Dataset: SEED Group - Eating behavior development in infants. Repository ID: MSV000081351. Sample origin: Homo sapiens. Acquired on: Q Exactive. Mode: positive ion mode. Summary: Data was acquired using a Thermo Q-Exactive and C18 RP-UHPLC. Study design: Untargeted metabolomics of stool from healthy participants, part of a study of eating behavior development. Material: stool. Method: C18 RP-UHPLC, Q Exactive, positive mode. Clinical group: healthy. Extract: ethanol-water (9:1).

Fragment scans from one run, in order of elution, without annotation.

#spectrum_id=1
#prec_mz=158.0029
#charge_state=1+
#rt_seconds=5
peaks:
[128.9506, 4]
[125.0025, 100]
[106.9919, 49]
[97.0076, 40]
[78.9972, 10]

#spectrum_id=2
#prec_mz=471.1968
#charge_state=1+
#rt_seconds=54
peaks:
[205.0974, 36]
[189.0741, 5]
[188.0707, 100]
[146.0601, 15]
[86.0965, 4]

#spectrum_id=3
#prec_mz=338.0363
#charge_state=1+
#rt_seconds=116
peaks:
[334.0346, 6]
[333.0313, 94]
[316.0240, 7]
[315.0203, 100]
[297.0094, 12]
[294.1234, 4]
[250.9895, 21]
[235.0642, 16]
[232.9791, 12]
[183.0764, 4]
[175.0739, 5]
[173.0919, 4]
[145.0971, 6]
[120.0807, 4]
[84.0808, 4]

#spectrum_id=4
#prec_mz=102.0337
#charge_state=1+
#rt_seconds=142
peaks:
[88.0232, 24]
[79.0180, 65]
[70.0128, 12]
[56.9652, 100]

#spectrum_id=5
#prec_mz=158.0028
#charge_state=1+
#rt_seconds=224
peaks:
[125.0025, 100]
[106.9919, 42]
[97.0076, 40]
[78.9972, 8]

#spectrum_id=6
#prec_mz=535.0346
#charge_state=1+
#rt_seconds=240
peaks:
[535.0352, 15]
[348.9763, 40]
[347.9687, 12]
[319.9923, 5]
[302.9878, 72]
[301.9800, 24]
[293.9573, 17]
[188.0740, 100]
[183.9515, 5]
[144.0844, 12]
[142.0686, 10]
[89.0597, 7]

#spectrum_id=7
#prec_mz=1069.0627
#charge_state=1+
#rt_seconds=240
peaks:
[536.0395, 5]
[535.0350, 48]
[348.9763, 27]
[347.9693, 9]
[319.9923, 6]
[302.9877, 36]
[301.9798, 21]
[293.9576, 15]
[189.0775, 4]
[188.0740, 100]
[144.0841, 13]
[142.0685, 8]

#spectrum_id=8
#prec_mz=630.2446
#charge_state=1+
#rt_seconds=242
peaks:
[568.2455, 6]
[553.2206, 5]
[468.2080, 12]
[467.2050, 100]
[466.1974, 17]
[408.1918, 7]
[301.1539, 7]
[133.0859, 10]
[89.0597, 18]
[87.0442, 5]

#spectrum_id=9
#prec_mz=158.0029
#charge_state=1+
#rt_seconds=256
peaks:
[125.0025, 100]
[106.9919, 42]
[97.0076, 40]
[78.9972, 8]

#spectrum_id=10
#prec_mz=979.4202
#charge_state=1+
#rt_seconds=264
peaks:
[528.2042, 10]
[527.1984, 100]
[509.1871, 41]
[447.2418, 52]
[430.2366, 8]
[429.2313, 71]
[411.2278, 15]
[355.2661, 6]
[89.0599, 8]

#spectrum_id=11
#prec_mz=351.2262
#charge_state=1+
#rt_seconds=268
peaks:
[351.2253, 100]
[332.1761, 2]
[239.1439, 3]
[238.1413, 52]
[214.0685, 3]
[213.0767, 3]
[212.0739, 5]
[200.0746, 2]
[184.1332, 2]
[156.1386, 2]
[154.0838, 17]
[120.0809, 2]
[109.1012, 2]
[95.0855, 2]
[86.0965, 9]
[84.0809, 2]
[81.0701, 2]
[70.0655, 2]

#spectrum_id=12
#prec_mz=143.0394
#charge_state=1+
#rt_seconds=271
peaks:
[120.0236, 23]
[97.0076, 5]
[88.0232, 41]
[84.9598, 10]
[79.0180, 100]
[70.0128, 17]
[56.9652, 7]

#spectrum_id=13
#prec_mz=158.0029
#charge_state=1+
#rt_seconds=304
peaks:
[125.0026, 100]
[106.9920, 44]
[98.0965, 4]
[97.0077, 41]
[78.9972, 7]

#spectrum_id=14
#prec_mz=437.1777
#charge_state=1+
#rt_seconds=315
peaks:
[432.1738, 6]
[414.1636, 18]
[409.1570, 12]
[392.1498, 7]
[391.1465, 100]
[373.1357, 18]

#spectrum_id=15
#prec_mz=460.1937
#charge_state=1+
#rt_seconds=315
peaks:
[414.1622, 17]
[409.1568, 10]
[396.1515, 6]
[392.1494, 8]
[391.1463, 100]
[373.1355, 21]

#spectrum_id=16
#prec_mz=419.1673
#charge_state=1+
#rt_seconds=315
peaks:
[414.1621, 6]
[409.1567, 12]
[392.1496, 7]
[391.1464, 100]
[373.1357, 41]
[337.1117, 4]

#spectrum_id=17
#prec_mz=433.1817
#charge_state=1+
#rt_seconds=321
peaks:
[428.1781, 6]
[423.1721, 12]
[415.2707, 10]
[406.1653, 9]
[405.1620, 100]
[388.1541, 6]
[387.1514, 62]
[369.1392, 8]
[351.1276, 4]
[186.0194, 6]
[137.0458, 35]
[89.0587, 6]
[85.0274, 5]
[83.0846, 5]

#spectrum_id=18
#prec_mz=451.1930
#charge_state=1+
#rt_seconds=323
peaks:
[446.1905, 6]
[428.1797, 17]
[423.1730, 11]
[410.1671, 5]
[406.1656, 8]
[405.1620, 100]
[387.1513, 33]
[369.1405, 5]

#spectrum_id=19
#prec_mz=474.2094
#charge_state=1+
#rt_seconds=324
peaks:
[428.1777, 14]
[423.1722, 10]
[410.1669, 5]
[406.1649, 7]
[405.1619, 100]
[387.1512, 35]
[369.1395, 4]
[351.1276, 5]

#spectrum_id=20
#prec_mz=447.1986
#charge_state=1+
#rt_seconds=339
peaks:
[437.1880, 10]
[420.1806, 8]
[419.1775, 100]
[402.1700, 6]
[401.6692, 5]
[401.1671, 85]
[392.6628, 4]
[392.1620, 9]
[383.1559, 13]
[365.1436, 8]

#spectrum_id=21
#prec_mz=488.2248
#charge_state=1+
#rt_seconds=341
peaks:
[442.1931, 12]
[437.1878, 9]
[424.1825, 5]
[420.1806, 8]
[419.1774, 100]
[401.1669, 47]
[383.1554, 6]
[365.1432, 5]

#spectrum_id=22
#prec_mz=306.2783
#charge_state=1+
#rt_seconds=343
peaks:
[306.2783, 100]
[275.1224, 2]
[270.0787, 5]
[262.2527, 6]
[261.0738, 4]
[252.0692, 1]
[120.9807, 2]
[102.9702, 5]
[84.9598, 23]
[81.0699, 1]

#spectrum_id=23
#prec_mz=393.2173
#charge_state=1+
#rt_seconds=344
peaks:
[393.2132, 65]
[375.2069, 14]
[348.2151, 11]
[347.2120, 100]
[277.1329, 9]
[263.1177, 14]
[235.0866, 12]
[223.0866, 24]
[196.0758, 8]
[149.0235, 13]
[107.0856, 7]
[95.0855, 10]
[93.0699, 8]
[86.0317, 9]
[85.0285, 96]
[81.0701, 13]
[67.0546, 9]
[60.0812, 9]

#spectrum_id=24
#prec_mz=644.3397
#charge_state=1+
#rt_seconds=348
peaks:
[557.2822, 15]
[540.2740, 7]
[539.2714, 61]
[521.2605, 16]
[213.9693, 26]
[195.9587, 38]
[190.9533, 70]
[172.9428, 100]
[154.9322, 32]
[136.9215, 9]
[133.0860, 5]
[89.0597, 9]
[56.9652, 8]

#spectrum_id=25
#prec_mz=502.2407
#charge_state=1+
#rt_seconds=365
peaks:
[456.2090, 9]
[451.2037, 10]
[438.1982, 6]
[434.1960, 8]
[433.1931, 100]
[416.1860, 6]
[415.1825, 83]
[397.1712, 11]
[379.1590, 7]
[89.0586, 8]

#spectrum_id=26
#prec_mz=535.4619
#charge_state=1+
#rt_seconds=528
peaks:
[535.4617, 100]
[292.2087, 1]
[128.8822, 1]
[108.0514, 1]
[103.0753, 1]
[89.0600, 1]
[69.0703, 1]
[61.8856, 1]
[59.0496, 2]
